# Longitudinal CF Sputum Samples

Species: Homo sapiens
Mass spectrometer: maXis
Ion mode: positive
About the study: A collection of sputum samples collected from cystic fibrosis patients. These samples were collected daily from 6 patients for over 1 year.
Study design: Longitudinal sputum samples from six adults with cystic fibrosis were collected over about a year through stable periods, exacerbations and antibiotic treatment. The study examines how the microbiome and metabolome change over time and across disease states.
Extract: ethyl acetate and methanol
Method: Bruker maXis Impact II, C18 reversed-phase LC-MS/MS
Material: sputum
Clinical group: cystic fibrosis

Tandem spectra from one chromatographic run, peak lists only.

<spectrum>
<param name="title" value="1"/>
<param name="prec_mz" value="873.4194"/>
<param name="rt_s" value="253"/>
<moz>120.0806 473.1844 501.1899 572.2186 573.2250 643.2584 644.2614 645.2565 756.3320 757.3448</moz>
<RelativeIntensity>15 26 45 100 46 54 38 13 33 18</RelativeIntensity>
</spectrum>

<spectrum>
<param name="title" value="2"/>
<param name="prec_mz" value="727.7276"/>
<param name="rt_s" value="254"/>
<moz>187.1428 188.1471 205.0999 212.1064 215.1410 216.1405 375.1825 626.2996 626.8062 727.7380</moz>
<RelativeIntensity>100 10 14 13 25 11 12 14 12 10</RelativeIntensity>
</spectrum>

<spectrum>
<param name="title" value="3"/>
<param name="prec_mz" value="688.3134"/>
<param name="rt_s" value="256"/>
<moz>104.0507 159.0921 290.1301 318.1272 318.1821 371.1373 449.2219 529.2208 557.2153 558.2239</moz>
<RelativeIntensity>27 100 26 35 62 70 32 91 97 27</RelativeIntensity>
</spectrum>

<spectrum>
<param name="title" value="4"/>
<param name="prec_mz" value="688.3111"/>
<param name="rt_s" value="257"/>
<moz>159.0910 240.0978 290.1291 295.1370 301.1545 318.1217 318.1800 371.1397 529.2178 557.2135</moz>
<RelativeIntensity>100 63 32 16 51 24 46 35 29 52</RelativeIntensity>
</spectrum>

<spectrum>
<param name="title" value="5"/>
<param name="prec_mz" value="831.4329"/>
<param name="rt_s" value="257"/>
<moz>215.1418 486.2556 558.8152 584.8222 585.3045 615.8345 635.3470 665.8674 827.9695 831.4301</moz>
<RelativeIntensity>17 7 10 15 7 6 8 9 8 100</RelativeIntensity>
</spectrum>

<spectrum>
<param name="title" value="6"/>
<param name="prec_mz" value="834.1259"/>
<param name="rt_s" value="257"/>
<moz>215.1418 584.8245 585.3253 665.3600 666.3718 827.7795 831.4342 831.9370 832.4409 832.4600</moz>
<RelativeIntensity>22 21 15 21 12 9 100 70 20 20</RelativeIntensity>
</spectrum>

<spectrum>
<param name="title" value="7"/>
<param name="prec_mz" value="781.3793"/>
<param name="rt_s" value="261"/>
<moz>259.0912 260.0918 263.1425 388.1521 406.1605 407.1666 501.2277 519.2440 520.2461 781.3892</moz>
<RelativeIntensity>35 24 28 22 100 48 29 63 24 26</RelativeIntensity>
</spectrum>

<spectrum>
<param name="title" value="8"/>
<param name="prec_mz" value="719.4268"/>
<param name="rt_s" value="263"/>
<moz>229.1554 246.0954 246.1783 359.1733 360.1810 471.2945 472.2519 543.3261 571.3208 717.4160</moz>
<RelativeIntensity>19 31 22 100 19 20 48 27 76 31</RelativeIntensity>
</spectrum>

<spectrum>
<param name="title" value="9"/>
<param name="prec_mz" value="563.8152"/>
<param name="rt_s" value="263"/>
<moz>86.0984 120.0799 136.0738 201.1322 263.1381 312.1506 397.2436 407.2209 425.2392 541.7040</moz>
<RelativeIntensity>85 98 61 83 70 100 94 87 79 61</RelativeIntensity>
</spectrum>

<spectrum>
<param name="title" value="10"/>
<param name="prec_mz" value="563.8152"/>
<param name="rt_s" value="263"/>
<moz>86.0966 156.0771 159.0863 197.1314 284.1587 302.1636 312.1528 341.2124 351.6957 407.2249</moz>
<RelativeIntensity>100 48 53 48 60 93 53 51 70 73</RelativeIntensity>
</spectrum>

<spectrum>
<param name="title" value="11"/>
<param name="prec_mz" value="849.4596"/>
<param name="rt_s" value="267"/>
<moz>574.2803 575.2888 668.3197 726.9088 767.3705 790.9095 791.4108 807.9996 815.4619 849.4624</moz>
<RelativeIntensity>28 28 13 16 17 12 13 43 26 100</RelativeIntensity>
</spectrum>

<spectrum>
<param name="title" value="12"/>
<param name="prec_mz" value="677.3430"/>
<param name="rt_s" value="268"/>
<moz>120.0782 174.0888 202.0779 331.1374 332.1192 349.1527 448.2201 564.3116 668.3281 677.3471</moz>
<RelativeIntensity>33 34 30 38 24 51 45 36 24 100</RelativeIntensity>
</spectrum>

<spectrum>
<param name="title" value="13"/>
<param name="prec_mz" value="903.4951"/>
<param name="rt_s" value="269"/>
<moz>441.2654 442.2688 477.2751 570.3344 588.3323 763.4324 842.6546 872.8635 875.8021 903.4948</moz>
<RelativeIntensity>23 12 13 12 15 10 11 10 11 100</RelativeIntensity>
</spectrum>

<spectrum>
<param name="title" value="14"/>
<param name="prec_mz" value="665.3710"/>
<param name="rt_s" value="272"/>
<moz>136.0750 173.1277 201.1245 260.1964 428.2864 488.2568 587.3223 591.3425 592.3543 659.3694</moz>
<RelativeIntensity>15 100 31 8 28 10 18 17 8 9</RelativeIntensity>
</spectrum>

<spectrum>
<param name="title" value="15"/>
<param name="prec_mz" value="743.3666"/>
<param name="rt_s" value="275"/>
<moz>201.0686 246.0883 288.2030 333.1230 480.1925 564.3102 677.3218 677.4243 725.3521 743.3658</moz>
<RelativeIntensity>31 88 38 31 24 37 26 19 29 100</RelativeIntensity>
</spectrum>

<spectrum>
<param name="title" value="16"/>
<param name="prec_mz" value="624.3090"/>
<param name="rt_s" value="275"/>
<moz>185.1648 187.1464 213.1583 215.1397 247.1119 248.1202 552.8466 604.8500 620.8859 622.0291</moz>
<RelativeIntensity>4 3 4 5 18 3 2 2 2 100</RelativeIntensity>
</spectrum>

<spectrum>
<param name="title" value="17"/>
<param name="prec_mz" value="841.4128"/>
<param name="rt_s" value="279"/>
<moz>331.1270 347.1621 349.1553 677.3026 703.8511 732.8700 796.8975 797.3796 837.4921 841.4031</moz>
<RelativeIntensity>10 19 21 14 14 9 10 21 14 100</RelativeIntensity>
</spectrum>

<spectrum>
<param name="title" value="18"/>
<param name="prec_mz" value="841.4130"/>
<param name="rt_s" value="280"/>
<moz>276.1156 347.1541 448.2238 511.2674 703.8546 790.3705 796.8981 797.3739 832.8991 841.4136</moz>
<RelativeIntensity>27 11 13 12 19 12 16 15 18 100</RelativeIntensity>
</spectrum>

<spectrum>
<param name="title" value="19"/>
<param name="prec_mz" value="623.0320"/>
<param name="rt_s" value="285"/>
<moz>120.0807 185.0964 215.1410 393.9685 413.9871 415.9763 477.9948 540.0006 558.0128 623.0277</moz>
<RelativeIntensity>25 21 40 37 19 26 46 79 51 100</RelativeIntensity>
</spectrum>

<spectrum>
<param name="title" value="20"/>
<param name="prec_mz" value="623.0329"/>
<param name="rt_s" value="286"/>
<moz>120.0815 187.1431 226.1138 393.9635 447.7211 455.9890 477.9839 540.0021 558.0118 623.0298</moz>
<RelativeIntensity>12 10 13 16 8 12 23 50 17 100</RelativeIntensity>
</spectrum>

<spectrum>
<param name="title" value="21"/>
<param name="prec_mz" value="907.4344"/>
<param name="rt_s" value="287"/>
<moz>258.0970 333.1196 347.1583 623.5081 651.8687 733.3831 735.3749 889.8930 899.4416 907.4258</moz>
<RelativeIntensity>11 10 14 11 11 10 11 14 12 100</RelativeIntensity>
</spectrum>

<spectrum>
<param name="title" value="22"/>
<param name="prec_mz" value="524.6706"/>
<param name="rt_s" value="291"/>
<moz>106.0641 114.0379 160.0423 161.0473 201.0650 333.0962 350.1115 417.7453 438.1817 466.2740</moz>
<RelativeIntensity>19 25 100 15 12 36 13 14 17 10</RelativeIntensity>
</spectrum>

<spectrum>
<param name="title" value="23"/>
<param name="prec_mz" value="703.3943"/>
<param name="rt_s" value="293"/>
<moz>132.1009 184.0735 185.1645 213.1617 228.1802 243.1340 261.1401 339.2940 516.7805 637.8396</moz>
<RelativeIntensity>15 43 39 25 19 100 42 17 25 28</RelativeIntensity>
</spectrum>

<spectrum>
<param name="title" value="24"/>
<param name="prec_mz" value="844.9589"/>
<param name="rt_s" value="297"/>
<moz>233.1146 346.1945 546.3098 606.8032 615.8439 658.8615 661.3593 728.9014 786.9293 844.9496</moz>
<RelativeIntensity>22 22 17 12 12 12 11 17 12 100</RelativeIntensity>
</spectrum>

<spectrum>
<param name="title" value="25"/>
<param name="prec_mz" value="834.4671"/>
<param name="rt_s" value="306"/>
<moz>165.0851 322.1450 450.2330 452.2437 563.3182 662.3974 775.4719 776.4540 802.7703 834.4689</moz>
<RelativeIntensity>16 31 55 18 73 16 35 19 18 100</RelativeIntensity>
</spectrum>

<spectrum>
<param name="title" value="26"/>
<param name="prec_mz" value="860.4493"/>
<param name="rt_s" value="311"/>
<moz>216.0957 267.1332 381.1770 476.2484 494.2619 777.9089 778.4174 851.4443 851.9443 852.4395</moz>
<RelativeIntensity>32 38 100 31 84 90 36 55 39 40</RelativeIntensity>
</spectrum>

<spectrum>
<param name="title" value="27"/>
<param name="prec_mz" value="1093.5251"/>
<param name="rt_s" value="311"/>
<moz>348.2094 523.2354 897.0961 957.6498 1048.4617 1049.0042 1065.4542 1073.9406 1091.1624 1093.5234</moz>
<RelativeIntensity>3 3 3 2 3 4 4 2 2 100</RelativeIntensity>
</spectrum>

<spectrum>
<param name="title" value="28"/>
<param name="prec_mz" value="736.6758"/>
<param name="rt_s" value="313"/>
<moz>184.0724 243.1336 261.1439 552.3027 552.8058 608.8364 609.3484 673.3556 689.3829 736.6816</moz>
<RelativeIntensity>35 100 34 18 17 18 22 18 20 25</RelativeIntensity>
</spectrum>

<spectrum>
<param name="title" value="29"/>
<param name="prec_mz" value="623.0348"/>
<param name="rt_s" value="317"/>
<moz>263.1357 386.9786 390.2384 413.9803 455.9896 477.9872 540.0072 558.0193 604.6979 623.0323</moz>
<RelativeIntensity>12 14 16 17 14 29 61 13 12 100</RelativeIntensity>
</spectrum>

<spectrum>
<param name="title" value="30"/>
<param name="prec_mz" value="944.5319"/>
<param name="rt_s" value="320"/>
<moz>163.0608 305.0795 323.1094 338.1397 423.3607 441.3681 442.3759 797.4645 830.6360 935.8041</moz>
<RelativeIntensity>28 25 28 25 73 100 46 26 24 30</RelativeIntensity>
</spectrum>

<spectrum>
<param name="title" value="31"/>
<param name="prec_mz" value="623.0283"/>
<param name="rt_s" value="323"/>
<moz>188.1019 331.9600 393.1164 393.9703 413.9852 476.0070 477.9876 516.1825 540.0148 623.0344</moz>
<RelativeIntensity>21 22 18 26 28 21 46 20 81 100</RelativeIntensity>
</spectrum>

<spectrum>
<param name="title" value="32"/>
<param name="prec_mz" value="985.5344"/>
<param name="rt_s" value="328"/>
<moz>161.0920 448.2198 576.3159 577.3255 689.4049 788.4805 901.5522 954.1833 954.5117 983.8651</moz>
<RelativeIntensity>82 33 51 27 43 30 31 22 24 100</RelativeIntensity>
</spectrum>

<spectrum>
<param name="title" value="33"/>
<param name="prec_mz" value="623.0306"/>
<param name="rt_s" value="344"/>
<moz>246.9763 274.8912 331.9568 334.9403 415.9812 455.9859 475.9918 477.9930 540.0106 623.0277</moz>
<RelativeIntensity>12 13 13 12 13 15 26 27 58 100</RelativeIntensity>
</spectrum>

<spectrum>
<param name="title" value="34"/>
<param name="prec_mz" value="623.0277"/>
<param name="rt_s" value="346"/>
<moz>243.1328 245.9397 333.9500 411.9810 455.9760 475.9925 477.9879 540.0038 541.0015 558.0147</moz>
<RelativeIntensity>17 16 13 17 15 27 43 100 20 38</RelativeIntensity>
</spectrum>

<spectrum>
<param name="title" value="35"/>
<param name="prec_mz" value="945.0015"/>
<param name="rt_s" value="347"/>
<moz>136.0777 254.1211 277.1433 453.2299 677.3212 829.1232 925.0785 939.7548 941.9599 944.9998</moz>
<RelativeIntensity>58 56 52 37 37 37 41 37 53 100</RelativeIntensity>
</spectrum>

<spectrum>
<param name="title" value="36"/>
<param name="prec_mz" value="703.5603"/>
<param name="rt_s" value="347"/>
<moz>121.1013 184.0733 237.2256 239.2314 339.2901 364.2625 481.2673 558.0483 670.8457 688.2048</moz>
<RelativeIntensity>8 100 8 10 13 12 9 8 8 7</RelativeIntensity>
</spectrum>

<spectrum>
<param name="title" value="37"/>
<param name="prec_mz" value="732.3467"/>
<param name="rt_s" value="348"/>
<moz>104.0528 184.0724 185.0716 339.2894 340.2932 362.1361 426.2432 550.2920 659.3108 661.3148</moz>
<RelativeIntensity>22 100 13 23 23 14 17 14 32 13</RelativeIntensity>
</spectrum>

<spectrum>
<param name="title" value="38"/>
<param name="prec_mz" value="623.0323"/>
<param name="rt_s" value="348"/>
<moz>268.9855 393.9714 415.9765 440.6628 455.9891 477.9754 540.0095 541.0001 558.0135 623.0336</moz>
<RelativeIntensity>18 34 18 22 31 21 100 20 37 88</RelativeIntensity>
</spectrum>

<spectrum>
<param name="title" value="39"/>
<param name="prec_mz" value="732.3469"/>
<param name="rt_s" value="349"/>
<moz>137.1326 184.0722 185.0761 270.1962 339.2851 512.2415 575.8029 659.3082 661.3032 662.3167</moz>
<RelativeIntensity>7 100 17 9 24 9 7 9 7 9</RelativeIntensity>
</spectrum>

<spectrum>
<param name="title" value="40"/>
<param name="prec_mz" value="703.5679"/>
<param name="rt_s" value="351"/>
<moz>184.0721 184.1157 223.1614 340.2896 408.1211 466.2927 483.4245 577.5149 599.2770 693.6353</moz>
<RelativeIntensity>100 11 12 19 10 17 10 12 9 12</RelativeIntensity>
</spectrum>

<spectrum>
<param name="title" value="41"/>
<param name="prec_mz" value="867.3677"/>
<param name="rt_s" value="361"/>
<moz>129.0986 217.1372 339.0732 439.2050 453.0447 453.1655 454.1668 455.1750 516.1520 767.5355</moz>
<RelativeIntensity>7 5 5 5 5 100 33 18 7 5</RelativeIntensity>
</spectrum>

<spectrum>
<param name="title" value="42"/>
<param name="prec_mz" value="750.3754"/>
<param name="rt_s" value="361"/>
<moz>184.0774 339.2928 437.1899 438.1925 465.2435 556.2631 605.5458 606.5563 607.5561 743.2896</moz>
<RelativeIntensity>17 11 100 50 11 10 28 36 12 14</RelativeIntensity>
</spectrum>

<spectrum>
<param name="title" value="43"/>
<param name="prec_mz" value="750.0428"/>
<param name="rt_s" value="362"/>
<moz>184.0689 267.1141 335.2222 336.2278 415.2173 437.1924 438.1935 482.4346 577.5226 605.5447</moz>
<RelativeIntensity>24 9 10 8 11 100 26 8 11 12</RelativeIntensity>
</spectrum>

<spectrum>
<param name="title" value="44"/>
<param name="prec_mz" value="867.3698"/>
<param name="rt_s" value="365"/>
<moz>86.0971 215.1413 393.0772 411.2378 437.1915 453.1652 454.1715 455.1660 456.1722 603.5353</moz>
<RelativeIntensity>2 1 1 1 2 100 29 10 2 2</RelativeIntensity>
</spectrum>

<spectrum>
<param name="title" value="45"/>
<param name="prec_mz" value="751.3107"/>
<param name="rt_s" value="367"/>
<moz>172.0673 184.0732 197.1273 240.1315 243.1027 354.2232 361.2806 370.2095 437.1881 438.2018</moz>
<RelativeIntensity>11 22 10 16 12 11 15 11 100 21</RelativeIntensity>
</spectrum>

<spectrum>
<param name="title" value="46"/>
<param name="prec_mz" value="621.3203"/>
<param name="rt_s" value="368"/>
<moz>120.0513 136.0752 249.1594 250.1613 277.1506 437.1909 550.2470 550.7638 559.0537 616.3401</moz>
<RelativeIntensity>18 100 59 46 58 43 21 19 23 19</RelativeIntensity>
</spectrum>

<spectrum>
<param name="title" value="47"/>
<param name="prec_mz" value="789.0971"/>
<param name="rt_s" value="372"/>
<moz>184.0722 243.1337 277.1532 488.2594 559.2922 560.3051 672.3763 726.3939 786.5939 787.4776</moz>
<RelativeIntensity>100 19 37 77 45 20 28 18 36 18</RelativeIntensity>
</spectrum>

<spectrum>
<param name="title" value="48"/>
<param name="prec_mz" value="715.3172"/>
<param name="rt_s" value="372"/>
<moz>136.0759 273.1083 277.1575 623.8314 667.3041 671.9174 691.3628 700.3762 713.2930 715.3140</moz>
<RelativeIntensity>14 14 11 10 10 10 10 9 10 100</RelativeIntensity>
</spectrum>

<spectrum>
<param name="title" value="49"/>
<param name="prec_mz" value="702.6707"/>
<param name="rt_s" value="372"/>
<moz>184.0728 185.0704 255.0907 313.2773 337.2697 338.2761 339.2898 364.2588 512.2531 561.5142</moz>
<RelativeIntensity>100 14 9 8 14 9 16 10 11 9</RelativeIntensity>
</spectrum>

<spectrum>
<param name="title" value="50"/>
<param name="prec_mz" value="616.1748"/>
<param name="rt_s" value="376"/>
<moz>120.0885 181.0822 498.1625 542.2132 555.1575 557.1605 558.1678 559.1704 614.1787 616.1729</moz>
<RelativeIntensity>4 4 4 4 4 52 16 5 11 100</RelativeIntensity>
</spectrum>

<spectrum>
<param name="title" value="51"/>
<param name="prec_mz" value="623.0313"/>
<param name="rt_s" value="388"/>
<moz>152.0210 212.9192 238.0293 343.1148 393.2928 475.9988 540.0015 558.0166 620.5005 623.0362</moz>
<RelativeIntensity>18 19 20 20 21 54 100 38 18 94</RelativeIntensity>
</spectrum>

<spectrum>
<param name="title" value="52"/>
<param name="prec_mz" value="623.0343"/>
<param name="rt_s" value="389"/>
<moz>290.9246 331.9596 353.9522 393.9781 476.0000 477.9875 540.0027 558.0014 621.3922 623.0267</moz>
<RelativeIntensity>17 13 16 13 21 18 100 20 13 84</RelativeIntensity>
</spectrum>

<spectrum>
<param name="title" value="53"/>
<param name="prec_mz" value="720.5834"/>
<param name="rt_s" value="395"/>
<moz>184.0730 185.0825 313.2669 375.2061 455.0432 501.2686 526.3245 539.3137 549.2017 716.0726</moz>
<RelativeIntensity>100 17 10 9 9 14 10 9 9 9</RelativeIntensity>
</spectrum>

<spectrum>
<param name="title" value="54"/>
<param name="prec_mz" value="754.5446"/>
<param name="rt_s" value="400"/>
<moz>136.0767 184.0721 187.1413 260.1933 268.2270 343.1942 382.2655 383.2704 495.3508 754.5457</moz>
<RelativeIntensity>17 44 24 16 13 11 21 11 18 100</RelativeIntensity>
</spectrum>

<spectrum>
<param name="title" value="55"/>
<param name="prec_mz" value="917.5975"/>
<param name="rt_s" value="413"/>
<moz>184.0721 339.2876 419.2492 438.2949 439.3012 480.3092 481.3124 482.3598 483.3555 504.3481</moz>
<RelativeIntensity>11 37 11 33 11 71 15 100 15 13</RelativeIntensity>
</spectrum>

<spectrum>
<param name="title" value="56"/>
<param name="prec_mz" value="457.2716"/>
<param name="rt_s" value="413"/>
<moz>84.0791 120.9685 176.9927 190.9581 228.9783 330.1436 357.2016 417.2372 452.2216 454.6526</moz>
<RelativeIntensity>7 8 17 8 10 8 7 100 10 7</RelativeIntensity>
</spectrum>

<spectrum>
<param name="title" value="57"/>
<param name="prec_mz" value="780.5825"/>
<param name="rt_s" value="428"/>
<moz>146.9835 184.0711 361.2777 365.1270 387.2921 389.3023 390.2994 599.5083 641.5952 723.4963</moz>
<RelativeIntensity>18 100 9 12 12 23 10 9 9 10</RelativeIntensity>
</spectrum>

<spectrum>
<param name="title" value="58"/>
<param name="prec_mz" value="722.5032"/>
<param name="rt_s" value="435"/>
<moz>117.0950 184.0730 185.0758 247.2033 361.2736 385.7218 533.7551 577.0814 720.5856 722.5065</moz>
<RelativeIntensity>4 100 11 11 16 4 4 4 4 7</RelativeIntensity>
</spectrum>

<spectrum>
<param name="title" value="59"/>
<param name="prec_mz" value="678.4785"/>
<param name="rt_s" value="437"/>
<moz>89.0610 124.9956 133.0836 177.1109 184.0724 185.0734 247.2033 264.2727 291.2290 341.3104</moz>
<RelativeIntensity>10 7 11 12 100 12 14 5 18 5</RelativeIntensity>
</spectrum>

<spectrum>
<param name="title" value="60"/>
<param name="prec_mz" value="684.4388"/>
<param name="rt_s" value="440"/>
<moz>268.2942 355.2221 372.2185 381.2498 385.1761 425.3217 465.2285 512.0462 554.3214 684.4373</moz>
<RelativeIntensity>12 12 14 21 13 27 12 17 15 100</RelativeIntensity>
</spectrum>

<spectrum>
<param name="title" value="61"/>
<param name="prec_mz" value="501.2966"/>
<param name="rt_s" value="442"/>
<moz>109.1029 195.0007 341.3045 361.3009 381.2974 443.2511 461.2638 462.2637 477.2177 495.2397</moz>
<RelativeIntensity>3 4 20 4 3 17 100 11 6 5</RelativeIntensity>
</spectrum>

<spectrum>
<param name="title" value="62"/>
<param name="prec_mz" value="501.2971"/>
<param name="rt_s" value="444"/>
<moz>120.9626 181.0905 203.1163 209.1094 271.1544 294.9758 361.2672 443.2508 461.2636 462.2679</moz>
<RelativeIntensity>8 8 8 9 8 10 15 14 100 12</RelativeIntensity>
</spectrum>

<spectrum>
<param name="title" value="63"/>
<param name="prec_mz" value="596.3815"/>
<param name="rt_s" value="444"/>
<moz>104.1054 232.0972 257.1504 281.1345 295.1295 341.3059 343.0230 350.1689 383.1963 596.3802</moz>
<RelativeIntensity>44 29 23 23 32 28 23 23 23 100</RelativeIntensity>
</spectrum>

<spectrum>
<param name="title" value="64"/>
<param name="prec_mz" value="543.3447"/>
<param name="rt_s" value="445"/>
<moz>104.1075 165.0898 291.2287 341.3095 403.2270 487.2757 488.2826 506.3606 523.5328 529.3644</moz>
<RelativeIntensity>37 16 14 14 14 100 11 11 20 9</RelativeIntensity>
</spectrum>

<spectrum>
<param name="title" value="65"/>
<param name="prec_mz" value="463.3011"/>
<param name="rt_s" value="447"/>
<moz>95.0852 124.9996 136.9319 184.0722 214.1327 280.9733 312.2785 357.2539 427.4836 463.3015</moz>
<RelativeIntensity>8 8 16 7 8 9 8 9 9 100</RelativeIntensity>
</spectrum>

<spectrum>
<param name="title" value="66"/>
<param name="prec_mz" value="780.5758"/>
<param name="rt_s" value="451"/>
<moz>146.9826 184.0744 340.2910 389.3025 390.3268 446.3431 577.5015 597.4991 721.4736 723.4879</moz>
<RelativeIntensity>9 100 6 18 6 5 4 5 7 8</RelativeIntensity>
</spectrum>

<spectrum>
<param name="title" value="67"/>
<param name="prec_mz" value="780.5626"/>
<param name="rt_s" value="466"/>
<moz>146.9807 184.0728 185.0761 337.2845 389.3053 597.4819 599.4924 721.4769 723.4858 780.5514</moz>
<RelativeIntensity>18 100 7 8 13 11 6 13 10 15</RelativeIntensity>
</spectrum>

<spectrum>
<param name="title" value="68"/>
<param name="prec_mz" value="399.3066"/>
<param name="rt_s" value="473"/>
<moz>213.0584 255.9981 300.8125 313.2036 331.2159 337.2021 339.2155 359.2511 381.2687 399.3080</moz>
<RelativeIntensity>9 10 9 10 19 17 10 8 9 100</RelativeIntensity>
</spectrum>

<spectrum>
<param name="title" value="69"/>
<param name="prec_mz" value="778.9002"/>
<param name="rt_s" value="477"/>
<moz>184.0744 337.2695 339.2921 385.2707 389.3041 390.3083 392.2895 603.5369 775.6279 776.6224</moz>
<RelativeIntensity>100 26 28 23 23 19 11 15 20 20</RelativeIntensity>
</spectrum>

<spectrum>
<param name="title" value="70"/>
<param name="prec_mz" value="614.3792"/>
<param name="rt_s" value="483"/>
<moz>138.0562 168.0645 186.0768 204.0850 264.2671 265.2616 366.1386 502.4933 520.5058 521.5181</moz>
<RelativeIntensity>43 57 60 74 54 22 45 22 100 20</RelativeIntensity>
</spectrum>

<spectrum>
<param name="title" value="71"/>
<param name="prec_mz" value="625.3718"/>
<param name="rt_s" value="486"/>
<moz>168.0638 264.2730 341.3021 366.1372 439.3347 442.2431 502.4988 616.3686 622.0299 623.0280</moz>
<RelativeIntensity>13 54 10 11 18 9 15 31 100 45</RelativeIntensity>
</spectrum>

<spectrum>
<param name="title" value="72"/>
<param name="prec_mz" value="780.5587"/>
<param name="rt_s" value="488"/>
<moz>146.9818 184.0735 185.0760 337.2741 389.3043 597.4932 599.5000 721.4766 723.4860 780.5508</moz>
<RelativeIntensity>5 100 4 5 9 4 4 4 6 8</RelativeIntensity>
</spectrum>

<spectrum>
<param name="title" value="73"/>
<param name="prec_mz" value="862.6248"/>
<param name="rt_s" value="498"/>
<moz>184.0722 264.2683 509.2682 520.5087 521.5094 601.5258 603.5316 604.5414 605.5444 860.5139</moz>
<RelativeIntensity>31 45 10 30 12 12 100 59 14 10</RelativeIntensity>
</spectrum>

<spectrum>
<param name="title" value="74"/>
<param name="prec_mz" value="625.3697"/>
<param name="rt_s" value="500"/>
<moz>264.2677 265.2743 341.3041 366.1247 439.3417 502.4872 520.5115 616.3798 622.0302 623.0374</moz>
<RelativeIntensity>100 19 24 17 14 18 14 25 72 20</RelativeIntensity>
</spectrum>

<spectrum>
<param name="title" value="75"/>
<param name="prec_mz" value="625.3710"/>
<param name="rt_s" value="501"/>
<moz>138.0585 168.0660 264.2665 265.2756 282.2791 502.5038 616.3665 616.8675 622.0250 623.0238</moz>
<RelativeIntensity>15 15 100 31 18 19 43 29 71 28</RelativeIntensity>
</spectrum>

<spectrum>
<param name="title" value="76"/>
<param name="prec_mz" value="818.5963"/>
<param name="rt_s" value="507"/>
<moz>86.0962 146.9831 184.0733 633.5085 757.5233 758.5079 760.5369 761.5469 816.5945 818.6025</moz>
<RelativeIntensity>4 6 100 13 9 4 4 8 8 5</RelativeIntensity>
</spectrum>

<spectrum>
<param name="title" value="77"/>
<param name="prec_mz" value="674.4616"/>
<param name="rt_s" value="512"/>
<moz>184.0742 208.0010 267.1187 323.1858 379.2519 415.1729 433.1818 434.1886 489.2503 527.2960</moz>
<RelativeIntensity>100 15 47 62 8 23 17 12 8 25</RelativeIntensity>
</spectrum>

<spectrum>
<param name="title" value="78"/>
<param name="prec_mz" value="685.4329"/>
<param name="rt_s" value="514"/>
<moz>144.0616 168.0650 184.0724 204.0811 252.2669 264.2635 282.2768 367.1394 608.3871 685.4360</moz>
<RelativeIntensity>2 3 100 4 2 4 2 2 2 36</RelativeIntensity>
</spectrum>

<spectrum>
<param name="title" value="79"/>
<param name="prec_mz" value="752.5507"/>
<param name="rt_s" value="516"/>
<moz>146.9801 184.0737 337.2789 361.2683 362.2749 363.2904 389.2978 551.4972 611.5356 697.4676</moz>
<RelativeIntensity>12 100 8 14 10 12 9 10 9 13</RelativeIntensity>
</spectrum>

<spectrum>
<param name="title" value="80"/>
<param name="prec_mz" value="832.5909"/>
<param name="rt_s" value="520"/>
<moz>86.0986 184.0739 185.0751 195.1221 361.2719 649.5149 774.5725 777.6099 828.5345 832.5822</moz>
<RelativeIntensity>5 100 21 5 12 5 5 4 4 9</RelativeIntensity>
</spectrum>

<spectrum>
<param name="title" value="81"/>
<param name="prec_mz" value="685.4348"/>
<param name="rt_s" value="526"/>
<moz>122.1001 168.0643 184.0727 207.9921 213.1050 339.2867 425.3284 552.3300 683.0382 685.4333</moz>
<RelativeIntensity>3 3 100 3 3 4 2 4 2 56</RelativeIntensity>
</spectrum>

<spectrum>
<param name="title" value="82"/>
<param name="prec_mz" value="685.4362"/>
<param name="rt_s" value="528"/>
<moz>125.0006 184.0737 184.1230 194.2435 204.0930 438.3600 474.3683 601.3312 683.5698 685.4350</moz>
<RelativeIntensity>8 100 4 3 3 3 3 3 3 38</RelativeIntensity>
</spectrum>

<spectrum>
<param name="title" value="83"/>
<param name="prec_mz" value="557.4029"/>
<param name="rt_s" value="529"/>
<moz>224.1013 237.1818 289.0212 291.1365 311.2940 380.3531 523.3681 527.3536 539.3828 557.4098</moz>
<RelativeIntensity>7 8 7 6 6 8 7 7 6 100</RelativeIntensity>
</spectrum>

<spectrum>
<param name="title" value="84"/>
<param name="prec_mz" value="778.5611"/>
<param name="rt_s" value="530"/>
<moz>146.9797 184.0728 185.0780 339.2897 385.2743 386.2782 389.3042 597.4998 598.4799 599.5107</moz>
<RelativeIntensity>7 100 11 4 3 4 9 4 4 4</RelativeIntensity>
</spectrum>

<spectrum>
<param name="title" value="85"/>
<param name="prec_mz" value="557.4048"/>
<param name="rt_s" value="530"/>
<moz>111.0466 125.0815 224.0632 263.1148 280.1813 286.1435 300.2693 336.1755 540.4047 557.4048</moz>
<RelativeIntensity>7 8 7 10 10 7 7 6 13 100</RelativeIntensity>
</spectrum>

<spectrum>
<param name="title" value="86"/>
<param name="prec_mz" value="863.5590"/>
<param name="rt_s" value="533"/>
<moz>165.1610 184.0725 264.2668 337.2716 429.3181 601.5242 603.5384 604.5426 605.5273 676.5281</moz>
<RelativeIntensity>10 39 11 11 11 17 100 29 11 19</RelativeIntensity>
</spectrum>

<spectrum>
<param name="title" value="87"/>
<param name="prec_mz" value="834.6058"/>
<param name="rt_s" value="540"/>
<moz>146.9813 184.0729 361.2686 577.5102 578.5155 649.5099 651.5295 773.5009 775.5155 832.5795</moz>
<RelativeIntensity>15 100 17 9 7 9 8 8 7 16</RelativeIntensity>
</spectrum>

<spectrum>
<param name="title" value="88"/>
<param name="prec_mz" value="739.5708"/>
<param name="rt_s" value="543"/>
<moz>146.9813 184.0732 185.0750 186.0774 537.5231 556.5073 682.4771 683.4943 684.5023 736.5746</moz>
<RelativeIntensity>8 100 16 8 4 4 4 12 4 5</RelativeIntensity>
</spectrum>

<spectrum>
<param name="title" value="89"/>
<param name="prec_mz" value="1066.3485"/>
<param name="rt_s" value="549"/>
<moz>184.0742 703.5759 704.5700 705.5912 721.5539 725.5600 726.5577 764.5949 810.5720 814.5729</moz>
<RelativeIntensity>35 100 36 15 8 37 23 8 5 6</RelativeIntensity>
</spectrum>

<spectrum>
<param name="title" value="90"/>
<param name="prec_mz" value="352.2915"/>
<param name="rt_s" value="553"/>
<moz>86.0934 107.0837 109.0881 124.9991 184.0736 185.0763 186.0695 250.1001 264.2681 265.2712</moz>
<RelativeIntensity>2 2 3 18 100 3 2 2 76 14</RelativeIntensity>
</spectrum>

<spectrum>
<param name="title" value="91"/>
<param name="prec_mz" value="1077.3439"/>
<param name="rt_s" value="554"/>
<moz>184.0718 703.5748 704.5663 714.5531 725.5552 726.5596 727.5686 836.6909 885.5555 1073.4353</moz>
<RelativeIntensity>20 34 19 7 100 69 25 7 7 8</RelativeIntensity>
</spectrum>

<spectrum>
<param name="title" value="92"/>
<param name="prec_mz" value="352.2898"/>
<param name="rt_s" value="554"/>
<moz>86.0970 125.0004 184.0729 184.1067 185.0759 222.2183 256.2621 257.2655 264.2667 265.2696</moz>
<RelativeIntensity>4 10 100 3 3 3 3 3 61 15</RelativeIntensity>
</spectrum>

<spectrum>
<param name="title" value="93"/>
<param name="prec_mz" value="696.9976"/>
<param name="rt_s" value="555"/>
<moz>117.0873 175.1363 184.0728 309.1959 337.2763 389.2489 621.4191 693.5434 694.5278 695.0432</moz>
<RelativeIntensity>15 13 100 9 28 10 16 19 9 9</RelativeIntensity>
</spectrum>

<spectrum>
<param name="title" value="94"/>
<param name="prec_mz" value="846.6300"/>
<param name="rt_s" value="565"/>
<moz>184.0716 185.0758 410.2510 785.5382 787.5781 789.5789 790.5812 798.5043 807.9997 846.6323</moz>
<RelativeIntensity>100 8 6 7 7 11 7 6 10 8</RelativeIntensity>
</spectrum>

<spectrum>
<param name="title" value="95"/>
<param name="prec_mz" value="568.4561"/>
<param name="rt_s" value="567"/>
<moz>282.2782 283.2781 310.3125 311.2968 328.3188 368.3506 369.3563 394.3630 527.3394 528.3416</moz>
<RelativeIntensity>22 21 20 29 9 100 38 12 11 8</RelativeIntensity>
</spectrum>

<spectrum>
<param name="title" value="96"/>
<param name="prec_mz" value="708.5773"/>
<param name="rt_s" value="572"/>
<moz>124.9994 184.0728 185.0766 186.0775 705.5809 706.5745</moz>
<RelativeIntensity>2 100 24 11 2 1</RelativeIntensity>
</spectrum>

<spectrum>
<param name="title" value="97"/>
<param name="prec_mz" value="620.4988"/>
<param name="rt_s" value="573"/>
<moz>138.0574 257.2483 264.2667 393.9721 476.1599 477.9862 481.4357 540.0097 549.6465 620.4955</moz>
<RelativeIntensity>42 29 52 43 32 53 32 52 36 100</RelativeIntensity>
</spectrum>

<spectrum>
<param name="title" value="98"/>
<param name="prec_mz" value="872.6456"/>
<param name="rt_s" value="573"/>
<moz>97.0980 98.9805 122.0993 141.1277 184.0756 185.0748 726.5555 813.5782 815.6044 872.6548</moz>
<RelativeIntensity>6 6 7 6 100 13 6 20 8 6</RelativeIntensity>
</spectrum>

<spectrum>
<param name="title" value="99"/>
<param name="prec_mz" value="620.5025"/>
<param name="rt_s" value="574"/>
<moz>87.0454 138.0561 184.0756 247.9324 270.2830 291.1632 327.2901 437.9665 540.0169 620.4935</moz>
<RelativeIntensity>55 52 90 58 59 52 50 49 100 93</RelativeIntensity>
</spectrum>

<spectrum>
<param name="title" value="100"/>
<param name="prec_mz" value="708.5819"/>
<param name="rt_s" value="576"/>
<moz>104.1060 124.9996 184.0728 185.0754 186.0775 705.5752 706.5803</moz>
<RelativeIntensity>1 2 100 22 10 2 2</RelativeIntensity>
</spectrum>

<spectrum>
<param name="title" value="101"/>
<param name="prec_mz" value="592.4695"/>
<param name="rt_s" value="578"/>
<moz>86.0927 104.1078 105.1007 124.9998 125.1331 184.0719 462.2656 590.4009 590.4625 592.4733</moz>
<RelativeIntensity>5 69 5 10 5 100 5 9 6 60</RelativeIntensity>
</spectrum>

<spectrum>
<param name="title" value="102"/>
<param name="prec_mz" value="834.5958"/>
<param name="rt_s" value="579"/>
<moz>146.9825 184.0733 236.2374 264.2685 492.4769 493.4759 775.5306 776.5954 832.5844 834.5963</moz>
<RelativeIntensity>10 100 19 17 39 12 9 8 9 25</RelativeIntensity>
</spectrum>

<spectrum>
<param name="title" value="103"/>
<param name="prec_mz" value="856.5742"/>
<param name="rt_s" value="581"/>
<moz>184.0734 185.0770 653.5458 674.5146 797.5254 799.5058 799.5645 800.5135 852.6645 856.5742</moz>
<RelativeIntensity>100 6 6 8 7 6 8 6 6 83</RelativeIntensity>
</spectrum>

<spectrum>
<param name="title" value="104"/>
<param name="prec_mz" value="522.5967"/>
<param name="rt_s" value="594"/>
<moz>139.0443 161.0993 184.0756 299.3270 522.5967</moz>
<RelativeIntensity>7 7 26 4 100</RelativeIntensity>
</spectrum>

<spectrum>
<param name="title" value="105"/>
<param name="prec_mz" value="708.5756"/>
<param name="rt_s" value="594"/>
<moz>125.0005 184.0726 185.0761 186.0782</moz>
<RelativeIntensity>1 100 19 11</RelativeIntensity>
</spectrum>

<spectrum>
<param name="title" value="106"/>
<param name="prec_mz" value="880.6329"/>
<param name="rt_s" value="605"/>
<moz>184.0719 292.7363 538.5187 539.5175 556.5319 557.5300 558.5472 810.5828 876.6866 877.6834</moz>
<RelativeIntensity>57 9 29 20 100 25 10 7 8 17</RelativeIntensity>
</spectrum>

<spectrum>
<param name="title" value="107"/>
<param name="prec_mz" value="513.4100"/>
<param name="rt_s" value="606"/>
<moz>137.1333 256.2628 257.2678 283.2633 284.2639 305.1591 412.3883 476.3834 510.4650 513.4119</moz>
<RelativeIntensity>6 24 5 12 7 6 5 5 5 100</RelativeIntensity>
</spectrum>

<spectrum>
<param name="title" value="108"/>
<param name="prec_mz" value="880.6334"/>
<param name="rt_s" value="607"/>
<moz>184.0724 264.2733 265.2465 282.2811 319.3012 520.5018 538.5161 539.5264 556.5265 557.5289</moz>
<RelativeIntensity>86 24 12 10 16 17 68 23 100 81</RelativeIntensity>
</spectrum>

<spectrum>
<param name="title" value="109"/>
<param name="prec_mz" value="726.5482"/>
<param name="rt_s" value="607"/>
<moz>184.0726 337.2733 339.2904 361.2727 362.2737 392.2904 542.4916 585.5258 666.4830 667.4875</moz>
<RelativeIntensity>100 54 21 33 16 16 48 28 55 26</RelativeIntensity>
</spectrum>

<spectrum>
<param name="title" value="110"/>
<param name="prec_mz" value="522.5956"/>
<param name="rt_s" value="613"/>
<moz>164.9694 184.0714 190.1250 191.1183 250.1438 251.1546 278.1346 279.1440 296.1493 522.5961</moz>
<RelativeIntensity>5 17 8 7 9 5 9 6 8 100</RelativeIntensity>
</spectrum>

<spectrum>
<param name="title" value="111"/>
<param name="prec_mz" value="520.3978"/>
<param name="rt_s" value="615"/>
<moz>191.1062 208.1288 237.1074 250.1407 251.1485 270.3118 278.1384 296.1469 408.2867 520.3995</moz>
<RelativeIntensity>26 12 12 100 38 13 13 24 15 37</RelativeIntensity>
</spectrum>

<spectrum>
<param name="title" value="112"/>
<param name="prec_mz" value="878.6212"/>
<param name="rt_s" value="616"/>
<moz>184.0737 185.0742 264.2690 265.2784 272.2578 518.4941 519.4980 536.5058 537.5060 860.6052</moz>
<RelativeIntensity>100 14 25 11 12 39 15 39 15 10</RelativeIntensity>
</spectrum>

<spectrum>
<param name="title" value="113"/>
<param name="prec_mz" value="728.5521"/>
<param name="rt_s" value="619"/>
<moz>146.9821 184.0736 337.2726 339.2927 523.4752 542.4905 545.4529 585.5237 586.5266 669.4437</moz>
<RelativeIntensity>16 100 29 18 8 10 8 17 8 11</RelativeIntensity>
</spectrum>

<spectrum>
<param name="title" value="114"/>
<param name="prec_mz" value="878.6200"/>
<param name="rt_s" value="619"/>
<moz>184.0738 252.2662 264.2669 518.4922 519.4958 520.5004 536.5044 537.5052 698.5610 876.6850</moz>
<RelativeIntensity>100 20 28 35 39 12 75 32 11 14</RelativeIntensity>
</spectrum>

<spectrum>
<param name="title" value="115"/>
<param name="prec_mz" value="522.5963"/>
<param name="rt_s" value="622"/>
<moz>123.0822 184.0723 278.1432 478.3708 522.5956</moz>
<RelativeIntensity>5 14 4 6 100</RelativeIntensity>
</spectrum>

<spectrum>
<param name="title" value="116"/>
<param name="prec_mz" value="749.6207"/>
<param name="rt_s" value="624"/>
<moz>164.0080 184.0731 185.0766 186.0766 361.2671 389.3060 605.5494 606.5577 611.5428 746.5922</moz>
<RelativeIntensity>3 100 14 4 4 12 8 5 5 3</RelativeIntensity>
</spectrum>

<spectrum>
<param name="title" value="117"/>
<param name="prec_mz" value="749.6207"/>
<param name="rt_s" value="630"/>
<moz>184.0731 185.0750 361.2755 364.2596 385.2758 389.3030 605.5474 606.5522 611.5344 747.6049</moz>
<RelativeIntensity>100 8 4 4 4 16 12 7 5 3</RelativeIntensity>
</spectrum>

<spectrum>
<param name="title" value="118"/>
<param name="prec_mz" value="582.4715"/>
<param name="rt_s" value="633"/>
<moz>102.0922 103.0951 123.1167 311.2938 312.2946 329.3171 368.3536 369.3545 394.3669 487.4433</moz>
<RelativeIntensity>13 7 15 19 15 5 100 12 9 6</RelativeIntensity>
</spectrum>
